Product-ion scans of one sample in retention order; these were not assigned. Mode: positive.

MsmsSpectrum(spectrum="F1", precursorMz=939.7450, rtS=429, peakList=[(345.2376, 7), (357.2306, 5), (639.4869, 100), (640.4904, 37), (641.4914, 10)])

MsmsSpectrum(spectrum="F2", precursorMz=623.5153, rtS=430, peakList=[(323.2554, 100), (324.2589, 19), (477.9881, 4), (540.0056, 14), (558.0159, 4)])

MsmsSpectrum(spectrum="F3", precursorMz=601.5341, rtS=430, peakList=[(95.0850, 10), (109.1003, 12), (125.0970, 22), (129.0897, 11), (135.1161, 20), (139.1121, 22), (149.1321, 22), (153.1267, 16), (157.1223, 13), (163.1480, 17), (167.1433, 13), (177.1629, 14), (181.1588, 12), (185.1544, 12), (191.1796, 13), (195.1739, 11), (247.2419, 68), (248.2461, 16), (265.2538, 100), (266.2581, 18), (283.2632, 97), (284.2675, 16)])

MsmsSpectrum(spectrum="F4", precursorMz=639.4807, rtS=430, peakList=[(321.2101, 12), (339.2199, 68), (340.2223, 12), (357.2323, 100), (358.2339, 23), (375.2418, 39), (376.2441, 9), (639.4879, 21)])

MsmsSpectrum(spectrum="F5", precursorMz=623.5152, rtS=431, peakList=[(323.2562, 100), (324.2591, 22), (331.9560, 5), (341.2529, 5), (351.9615, 5), (393.9658, 6), (415.9714, 6), (455.9845, 10), (457.9847, 5), (475.9938, 8), (477.9916, 14), (540.0048, 39), (541.0027, 5), (558.0145, 17)])

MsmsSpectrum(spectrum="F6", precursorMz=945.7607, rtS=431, peakList=[(345.2370, 100), (346.2377, 16), (347.2421, 5), (357.2376, 5), (375.2494, 4), (639.4868, 15), (640.4881, 21), (641.4911, 35), (642.4897, 5), (643.4824, 10), (645.4984, 5)])

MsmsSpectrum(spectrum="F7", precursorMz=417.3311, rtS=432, peakList=[(109.1000, 5), (137.0595, 100), (138.0607, 9), (163.0782, 4), (175.0763, 4), (203.1055, 6), (217.1241, 4), (271.2083, 4), (321.2082, 13), (339.2191, 29), (340.2174, 9), (357.2347, 20), (358.2358, 4)])

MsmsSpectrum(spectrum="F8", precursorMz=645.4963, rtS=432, peakList=[(89.0570, 4), (133.0855, 10), (146.0942, 4), (221.1354, 5), (339.2232, 4), (345.2362, 100), (346.2414, 22), (358.2419, 6)])

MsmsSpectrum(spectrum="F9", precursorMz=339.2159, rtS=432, peakList=[(93.0685, 7), (105.0000, 5), (110.9714, 6), (185.0515, 4), (241.1142, 4), (321.2101, 61), (322.2128, 6), (339.2192, 100)])

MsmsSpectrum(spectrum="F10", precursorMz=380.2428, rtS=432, peakList=[(80.9475, 16), (321.2109, 35), (322.2150, 11), (339.2215, 100), (340.2248, 14), (357.2315, 23), (358.2393, 4)])

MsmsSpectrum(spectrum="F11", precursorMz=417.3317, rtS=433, peakList=[(137.0594, 100), (138.0636, 11), (177.0893, 6), (207.1006, 5), (217.1213, 5), (321.2100, 8), (339.2179, 22), (357.2312, 11)])

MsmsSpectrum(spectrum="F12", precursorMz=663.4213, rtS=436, peakList=[(89.0603, 6), (102.0674, 18), (133.0848, 11), (144.0770, 8), (177.1121, 6), (221.1319, 6), (232.1294, 9), (279.8240, 5), (339.1701, 7), (345.0889, 6), (367.2738, 5), (606.2899, 5), (663.4290, 100)])

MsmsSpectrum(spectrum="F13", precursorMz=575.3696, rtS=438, peakList=[(166.0911, 6), (210.1187, 7), (517.3563, 6), (575.3738, 100)])

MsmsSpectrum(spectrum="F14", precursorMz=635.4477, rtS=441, peakList=[(133.0840, 8), (146.0988, 7), (166.0977, 4), (188.1057, 6), (297.2383, 5), (321.2415, 5), (337.1702, 7), (337.2039, 36), (338.2124, 6), (343.2232, 7), (355.2157, 100), (356.2115, 16), (373.2257, 43), (374.2259, 18), (375.2274, 7), (450.2562, 4), (452.9868, 4), (633.3337, 4), (633.4171, 8)])

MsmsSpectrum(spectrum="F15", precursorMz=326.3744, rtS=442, peakList=[(114.9874, 4), (184.2055, 3), (186.2213, 46), (187.2258, 8), (326.3780, 100)])

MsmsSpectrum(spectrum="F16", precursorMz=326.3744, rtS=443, peakList=[(95.0163, 4), (184.2055, 4), (186.2219, 47), (187.2244, 6), (188.2279, 3), (326.3784, 100)])

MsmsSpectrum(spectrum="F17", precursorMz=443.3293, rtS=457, peakList=[(121.1021, 3), (133.0997, 3), (165.0907, 4), (222.9420, 3), (443.3349, 100)])

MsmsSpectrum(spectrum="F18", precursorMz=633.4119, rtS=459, peakList=[(89.0615, 7), (133.0850, 5), (144.0765, 12), (177.1135, 5), (292.9153, 5), (319.7708, 6), (449.2492, 6), (631.4662, 6), (633.4193, 100)])

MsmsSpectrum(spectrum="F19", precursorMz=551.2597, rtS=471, peakList=[(117.0928, 2), (131.0694, 5), (324.9043, 3), (423.2568, 5), (435.2173, 2), (463.2076, 4), (477.2421, 3), (495.1942, 2), (495.2764, 8), (496.2781, 4), (523.2751, 36), (524.2759, 10), (525.2756, 3), (549.2472, 2), (549.3532, 2), (551.2654, 100)])

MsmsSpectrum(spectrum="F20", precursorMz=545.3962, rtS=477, peakList=[(133.0825, 3), (349.1871, 3), (545.4026, 100)])

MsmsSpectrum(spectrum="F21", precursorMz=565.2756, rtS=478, peakList=[(212.3219, 5), (565.2801, 100)])

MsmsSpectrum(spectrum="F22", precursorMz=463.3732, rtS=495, peakList=[(81.0704, 5), (83.0860, 4), (109.1002, 4), (119.0839, 5), (121.0995, 6), (149.0956, 8), (163.0752, 5), (163.1124, 11), (165.0908, 100), (166.0930, 18), (175.1095, 4), (177.0881, 5), (178.0925, 5), (189.0897, 6), (191.1059, 11), (203.1085, 7), (205.1214, 10), (206.1232, 7), (219.1379, 6), (231.1392, 8), (299.0678, 4), (427.3552, 11)])

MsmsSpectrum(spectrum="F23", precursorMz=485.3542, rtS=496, peakList=[(115.9615, 6), (128.9547, 6), (220.9360, 6), (485.3594, 100)])

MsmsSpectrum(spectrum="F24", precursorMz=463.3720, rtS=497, peakList=[(83.0853, 12), (121.1020, 7), (139.0784, 9), (149.0967, 12), (164.1143, 7), (165.0903, 100), (166.0960, 9), (173.1314, 11), (177.0887, 6), (187.1118, 7), (189.1266, 5), (191.1101, 22), (201.1238, 9), (205.1160, 5), (206.1224, 8), (217.1214, 10), (231.1390, 9), (399.3252, 9), (427.3597, 12), (461.3497, 8)])

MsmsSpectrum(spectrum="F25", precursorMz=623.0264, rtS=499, peakList=[(253.0847, 6), (290.9291, 5), (329.9574, 7), (331.9522, 10), (333.9502, 5), (351.9586, 8), (357.2770, 6), (371.9693, 5), (373.9713, 5), (393.9732, 19), (397.2738, 15), (413.9777, 10), (415.9717, 8), (455.9888, 15), (475.9931, 10), (477.9911, 32), (478.9918, 5), (540.0074, 93), (541.0094, 10), (558.0153, 37), (559.0182, 5), (623.0320, 100)])

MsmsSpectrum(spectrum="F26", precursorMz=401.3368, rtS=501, peakList=[(109.0644, 12), (137.0599, 100), (138.0644, 8), (163.0751, 15), (177.0907, 32), (191.1057, 9)])

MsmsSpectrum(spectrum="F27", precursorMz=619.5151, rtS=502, peakList=[(89.0585, 8), (177.1084, 5), (219.0981, 5), (269.9365, 5), (274.9364, 5), (301.2145, 6), (308.9353, 5), (331.9560, 7), (351.9609, 9), (370.9572, 5), (391.9849, 5), (393.9723, 15), (395.9763, 5), (413.9757, 12), (415.9671, 8), (455.9893, 8), (476.0011, 11), (477.9895, 27), (540.0050, 100), (541.0087, 6), (558.0165, 39), (617.4356, 11)])

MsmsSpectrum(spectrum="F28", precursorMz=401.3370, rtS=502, peakList=[(81.0691, 5), (109.1019, 6), (137.0591, 100), (163.0766, 15), (177.0890, 24), (191.1069, 8)])

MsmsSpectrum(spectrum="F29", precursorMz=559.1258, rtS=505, peakList=[(90.9772, 3), (133.0853, 3), (166.0919, 3), (216.9203, 4), (223.0647, 4), (225.0414, 4), (283.0475, 6), (301.0559, 5), (357.0669, 7), (358.0686, 7), (501.3846, 3), (559.1304, 100)])

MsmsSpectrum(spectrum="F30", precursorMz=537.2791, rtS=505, peakList=[(109.0985, 3), (207.0329, 3), (223.0650, 4), (225.0514, 4), (254.1519, 3), (266.9959, 6), (281.0492, 5), (285.0084, 9), (286.0154, 4), (299.0543, 4), (355.0687, 18), (356.0759, 5), (435.2799, 4), (437.2681, 3), (449.2376, 6), (463.2959, 3), (497.2839, 3), (507.2708, 3), (509.2906, 11), (510.3023, 4), (535.2706, 55), (537.2868, 100)])

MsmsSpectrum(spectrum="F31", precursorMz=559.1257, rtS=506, peakList=[(146.0962, 2), (168.1106, 2), (223.0664, 4), (225.0585, 2), (226.9545, 2), (227.0474, 2), (268.9961, 4), (285.0052, 5), (287.0079, 4), (300.0652, 2), (301.0522, 2), (301.2085, 3), (357.0703, 6), (358.0670, 2), (374.0824, 2), (429.3862, 2), (559.1327, 100)])

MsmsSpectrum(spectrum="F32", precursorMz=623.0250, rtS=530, peakList=[(125.9922, 5), (287.9492, 8), (289.9434, 6), (331.9551, 9), (333.9492, 4), (351.9607, 11), (353.9521, 4), (393.9721, 23), (395.9594, 4), (413.9816, 13), (415.9771, 12), (455.9864, 15), (457.9897, 8), (475.9939, 18), (476.9991, 4), (477.9917, 30), (478.9810, 4), (540.0074, 85), (541.0106, 13), (558.0172, 23), (559.0097, 4), (623.0338, 100)])

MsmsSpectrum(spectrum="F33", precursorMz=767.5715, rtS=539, peakList=[(215.1763, 4), (339.2695, 13), (357.2796, 100), (358.2808, 19)])

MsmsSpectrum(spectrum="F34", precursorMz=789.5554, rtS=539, peakList=[(250.4721, 4), (397.2648, 3), (789.5662, 100)])

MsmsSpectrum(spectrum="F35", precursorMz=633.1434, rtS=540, peakList=[(73.0449, 2), (223.0665, 5), (224.0648, 2), (225.0630, 4), (254.1393, 2), (268.9955, 2), (281.0493, 2), (285.0126, 3), (286.0107, 3), (287.0111, 2), (299.0656, 2), (301.0571, 3), (355.0709, 7), (356.0688, 5), (357.0699, 10), (358.0668, 3), (359.0302, 2), (361.0285, 3), (371.0927, 2), (373.1017, 3), (630.4646, 2), (633.1508, 100)])

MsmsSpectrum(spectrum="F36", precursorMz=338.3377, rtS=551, peakList=[(67.0547, 19), (69.0695, 81), (79.0540, 42), (81.0697, 38), (83.0853, 100), (86.0603, 32), (93.0695, 59), (95.0850, 67), (97.0649, 43), (97.1009, 79), (100.0754, 38), (107.0850, 56), (109.1009, 27), (111.0805, 38), (114.0911, 31), (121.0999, 41), (125.0964, 26), (135.1164, 36), (139.1107, 18), (149.1307, 29), (296.3327, 18), (338.3412, 20)])

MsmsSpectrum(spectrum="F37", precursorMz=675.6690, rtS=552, peakList=[(83.0862, 5), (95.0886, 4), (109.0998, 9), (111.1159, 9), (135.1153, 9), (142.1234, 4), (149.1330, 4), (303.3051, 6), (321.3174, 26), (322.3184, 10), (338.3428, 100), (339.3453, 27)])

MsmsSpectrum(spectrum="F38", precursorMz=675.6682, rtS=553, peakList=[(97.1012, 4), (303.3048, 15), (321.3158, 22), (322.3175, 6), (338.3426, 100), (339.3442, 22)])

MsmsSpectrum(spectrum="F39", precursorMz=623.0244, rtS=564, peakList=[(125.9909, 7), (184.8892, 5), (206.9691, 4), (245.9354, 5), (331.9558, 7), (351.9608, 6), (353.9516, 5), (371.9669, 6), (393.9724, 15), (413.9785, 5), (415.9724, 16), (455.9945, 24), (457.9825, 4), (475.9929, 13), (477.9903, 31), (478.9969, 4), (540.0071, 76), (541.0211, 6), (542.0057, 4), (558.0168, 24), (559.0165, 7), (623.0334, 100)])

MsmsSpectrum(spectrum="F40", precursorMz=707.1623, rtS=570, peakList=[(223.0620, 7), (225.0538, 3), (268.9913, 2), (297.0823, 2), (299.0778, 5), (341.0270, 3), (355.0681, 8), (356.0736, 5), (357.0697, 6), (358.0644, 4), (359.0357, 3), (360.0356, 2), (372.0991, 4), (404.7551, 2), (429.0875, 2), (430.0864, 3), (432.0835, 3), (447.1258, 3), (505.5957, 2), (519.1133, 2), (707.1719, 100)])

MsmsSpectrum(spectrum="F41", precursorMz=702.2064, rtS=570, peakList=[(223.0647, 24), (225.0411, 12), (242.8455, 5), (267.0002, 6), (281.0513, 17), (282.0535, 7), (285.0096, 14), (299.0658, 22), (300.0672, 9), (341.0147, 7), (342.0200, 5), (355.0715, 100), (356.0682, 28), (357.0662, 13), (358.0699, 9), (359.0284, 35), (360.0288, 7), (371.1007, 33), (372.0976, 11), (429.0887, 24), (430.0939, 8), (431.0863, 9)])

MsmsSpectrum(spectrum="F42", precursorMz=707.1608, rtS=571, peakList=[(223.0636, 38), (282.0519, 15), (285.8138, 16), (286.0101, 15), (287.0138, 28), (299.0789, 17), (300.0622, 18), (301.0633, 27), (343.0212, 16), (355.0693, 67), (356.0717, 66), (357.0663, 100), (358.0630, 33), (359.0313, 30), (360.0334, 20), (361.0246, 35), (371.1023, 21), (372.1050, 18), (373.0980, 26), (429.0939, 28), (430.0949, 16), (431.0840, 23)])

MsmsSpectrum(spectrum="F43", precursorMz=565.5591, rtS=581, peakList=[(182.8958, 5), (184.8904, 5), (269.1407, 5), (281.2945, 19), (281.7868, 6), (282.2795, 100), (283.2804, 12), (299.3075, 30), (300.3050, 11), (309.3288, 15), (310.3126, 97), (311.3132, 17), (327.3364, 17), (328.3402, 9), (343.7762, 8), (565.5599, 6)])

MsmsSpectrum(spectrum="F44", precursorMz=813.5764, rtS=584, peakList=[(186.1274, 66), (187.1247, 39), (206.1422, 50), (244.1685, 100), (245.1719, 39), (302.2023, 48), (471.7402, 39), (625.0028, 42)])

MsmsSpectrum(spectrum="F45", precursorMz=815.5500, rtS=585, peakList=[(175.1333, 29), (233.1749, 60), (244.1625, 33), (273.1878, 39), (302.2120, 28), (302.8216, 30), (335.1421, 30), (338.3393, 100), (360.3288, 31), (419.3058, 31), (485.6624, 28)])

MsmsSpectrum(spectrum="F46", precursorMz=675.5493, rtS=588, peakList=[(149.1328, 11), (153.1279, 5), (189.1658, 4), (195.1384, 6), (265.2548, 6), (275.2034, 7), (283.2657, 10), (311.2829, 5), (321.2582, 10), (338.3405, 4), (339.2699, 17), (357.2806, 100), (358.2813, 33), (359.2875, 4)])

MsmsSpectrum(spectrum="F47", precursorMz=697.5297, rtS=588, peakList=[(190.9027, 94), (264.8527, 41), (284.8246, 50), (323.2644, 100), (335.2029, 42), (342.7750, 54), (355.0748, 44), (360.3199, 54), (429.0887, 46), (695.5446, 46)])

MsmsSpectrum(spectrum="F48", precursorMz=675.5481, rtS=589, peakList=[(95.0840, 6), (163.1489, 5), (179.1044, 6), (184.8830, 4), (213.2204, 4), (216.9235, 5), (247.1647, 7), (248.2541, 6), (265.2560, 4), (266.2534, 5), (275.2004, 10), (292.0347, 4), (311.2827, 7), (339.2675, 11), (340.2727, 5), (357.2813, 100), (358.2825, 28), (359.3720, 4), (400.7430, 5)])

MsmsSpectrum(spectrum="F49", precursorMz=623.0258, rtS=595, peakList=[(125.9917, 4), (289.9384, 4), (331.9548, 5), (351.9554, 4), (393.9731, 16), (413.9800, 7), (414.9731, 4), (415.9744, 9), (455.9868, 10), (475.9964, 14), (477.9914, 41), (479.0036, 6), (540.0109, 84), (541.0041, 9), (558.0229, 24), (602.0313, 4), (623.0346, 100)])

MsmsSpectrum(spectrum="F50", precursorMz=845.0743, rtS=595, peakList=[(157.1020, 68), (186.1276, 77), (215.1440, 78), (233.1774, 75), (244.1684, 63), (273.1868, 79), (352.8016, 60), (447.2961, 100), (505.3598, 58), (635.2028, 51), (715.3506, 72), (842.6114, 90), (843.5674, 78)])

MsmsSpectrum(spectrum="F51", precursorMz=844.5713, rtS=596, peakList=[(186.1284, 83), (215.1462, 100), (233.1771, 30), (273.1867, 79), (276.1762, 35), (339.1465, 25), (505.3367, 28), (546.6693, 32), (563.3788, 25), (679.4708, 56), (834.0872, 26), (842.1072, 70), (842.6144, 40)])

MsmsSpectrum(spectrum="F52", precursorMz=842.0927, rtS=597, peakList=[(117.0935, 37), (175.1334, 35), (186.1236, 54), (215.1459, 62), (233.1754, 40), (235.1608, 52), (264.1818, 54), (302.2129, 100), (410.8861, 39), (447.3011, 58), (480.7624, 34), (516.9368, 34), (531.9247, 42), (737.4960, 35), (839.5226, 36), (842.1016, 74)])

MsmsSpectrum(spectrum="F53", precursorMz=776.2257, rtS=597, peakList=[(73.0463, 6), (167.0549, 7), (223.0653, 22), (281.0522, 17), (285.0097, 14), (297.0839, 14), (298.0826, 7), (299.0622, 23), (355.0710, 100), (356.0725, 28), (357.0722, 14), (359.0278, 20), (360.0247, 6), (371.1027, 48), (372.1006, 9), (373.1025, 10), (415.0361, 6), (429.0890, 34), (430.0861, 8), (431.0920, 10), (445.1248, 11), (503.1070, 6)])

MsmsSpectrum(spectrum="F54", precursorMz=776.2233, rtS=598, peakList=[(223.0638, 34), (281.0537, 17), (285.0096, 17), (297.0867, 8), (299.0634, 36), (301.0592, 9), (341.0184, 14), (342.0205, 7), (355.0710, 100), (356.0710, 36), (357.0670, 22), (359.0285, 30), (360.0342, 18), (361.0283, 7), (371.1024, 57), (372.1045, 13), (415.0439, 7), (429.0912, 28), (430.0919, 9), (431.0882, 14), (445.1240, 14), (503.1111, 8)])

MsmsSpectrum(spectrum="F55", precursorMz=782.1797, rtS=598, peakList=[(223.0620, 9), (224.0622, 6), (225.0648, 6), (287.0037, 7), (299.0620, 7), (301.0622, 8), (355.0690, 17), (356.0750, 18), (357.0681, 31), (358.0686, 12), (359.0301, 8), (359.0656, 5), (361.0309, 8), (371.1006, 8), (372.1089, 12), (373.1027, 7), (374.1020, 7), (375.0890, 8), (429.0956, 8), (430.0929, 8), (431.0817, 7), (782.1911, 100)])

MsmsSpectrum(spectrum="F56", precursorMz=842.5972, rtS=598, peakList=[(81.0309, 34), (117.0909, 47), (157.1005, 34), (175.1370, 100), (186.1246, 50), (215.1689, 34), (302.2079, 40), (331.2231, 41), (332.2224, 41), (465.3423, 41), (505.3311, 35), (564.4268, 37), (620.4116, 34), (661.4595, 38), (673.5075, 33), (679.3802, 37), (738.5182, 58), (781.2079, 62), (782.1944, 76), (783.1982, 99)])

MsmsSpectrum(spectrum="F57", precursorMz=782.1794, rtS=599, peakList=[(73.0461, 6), (223.0640, 15), (224.0637, 6), (285.0096, 5), (297.0798, 6), (299.0642, 12), (300.0628, 6), (301.0576, 8), (355.0717, 27), (356.0746, 13), (357.0692, 37), (358.0677, 9), (360.0333, 7), (361.0269, 10), (371.1040, 11), (372.0995, 10), (373.1006, 13), (375.0972, 6), (430.0911, 6), (431.0900, 10), (432.0893, 6), (782.1894, 100)])

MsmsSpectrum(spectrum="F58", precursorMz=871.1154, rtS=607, peakList=[(87.0425, 46), (117.0894, 100), (157.1210, 72), (206.1430, 85), (215.1432, 61), (244.1697, 67), (273.1888, 61), (291.2218, 43), (293.2155, 42), (302.2057, 39), (302.7048, 65), (331.2277, 51), (397.1747, 45), (447.2944, 65), (679.4706, 68)])

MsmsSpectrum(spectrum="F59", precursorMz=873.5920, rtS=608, peakList=[(101.0986, 6), (115.0738, 6), (157.1263, 6), (175.1332, 12), (176.1401, 6), (186.1255, 15), (215.1439, 12), (233.1686, 7), (244.1690, 6), (273.1867, 12), (302.2081, 6), (328.2152, 5), (360.2502, 6), (447.2922, 5), (495.2574, 4), (505.3405, 7), (563.3769, 5), (621.4210, 9), (795.5310, 5), (871.1251, 11), (871.6307, 16), (873.6043, 100)])

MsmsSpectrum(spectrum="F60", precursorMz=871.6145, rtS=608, peakList=[(99.0801, 36), (175.1343, 63), (186.1218, 82), (206.1382, 29), (215.1465, 56), (244.1676, 100), (274.1920, 48), (302.2074, 53), (302.7042, 37), (331.2311, 40), (389.2560, 34), (445.3031, 37), (503.3133, 27), (563.3804, 32), (686.7329, 29), (737.5042, 31)])

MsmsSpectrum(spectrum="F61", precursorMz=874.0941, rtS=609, peakList=[(186.1222, 10), (206.1389, 6), (215.1454, 10), (233.1754, 6), (244.1643, 11), (251.1578, 4), (273.1871, 8), (283.1210, 5), (302.2082, 8), (360.2472, 5), (426.7817, 5), (447.2892, 6), (448.2938, 4), (505.3454, 5), (564.3829, 4), (825.9840, 4), (871.1335, 17), (871.4249, 4), (871.6272, 5), (874.1065, 100)])

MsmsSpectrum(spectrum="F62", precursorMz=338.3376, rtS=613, peakList=[(67.0539, 19), (69.0696, 85), (72.0438, 16), (79.0538, 22), (81.0700, 52), (83.0852, 100), (86.0611, 27), (93.0706, 52), (95.0862, 71), (97.0638, 39), (97.1006, 74), (100.0756, 59), (107.0864, 56), (109.1003, 24), (111.0805, 27), (111.1169, 25), (114.0909, 31), (121.1022, 60), (125.0965, 16), (135.1174, 32), (139.1106, 17), (149.1328, 25)])

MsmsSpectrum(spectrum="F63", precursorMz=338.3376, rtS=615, peakList=[(69.0704, 61), (71.0857, 14), (81.0695, 53), (83.0496, 18), (83.0856, 100), (86.0598, 17), (91.0541, 15), (93.0702, 31), (95.0850, 42), (97.0647, 29), (97.1014, 42), (100.0757, 50), (107.0854, 37), (109.1001, 16), (111.0814, 24), (111.1170, 11), (114.0912, 15), (121.1011, 22), (123.1186, 12), (125.0962, 12), (128.1062, 21), (135.1163, 35)])

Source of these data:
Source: Homo sapiens
MS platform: maXis
Preparation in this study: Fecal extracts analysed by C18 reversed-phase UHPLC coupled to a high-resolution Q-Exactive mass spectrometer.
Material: feces
Clinical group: Crohn's disease
Dataset: IBD Severity Part 2 Human Samples
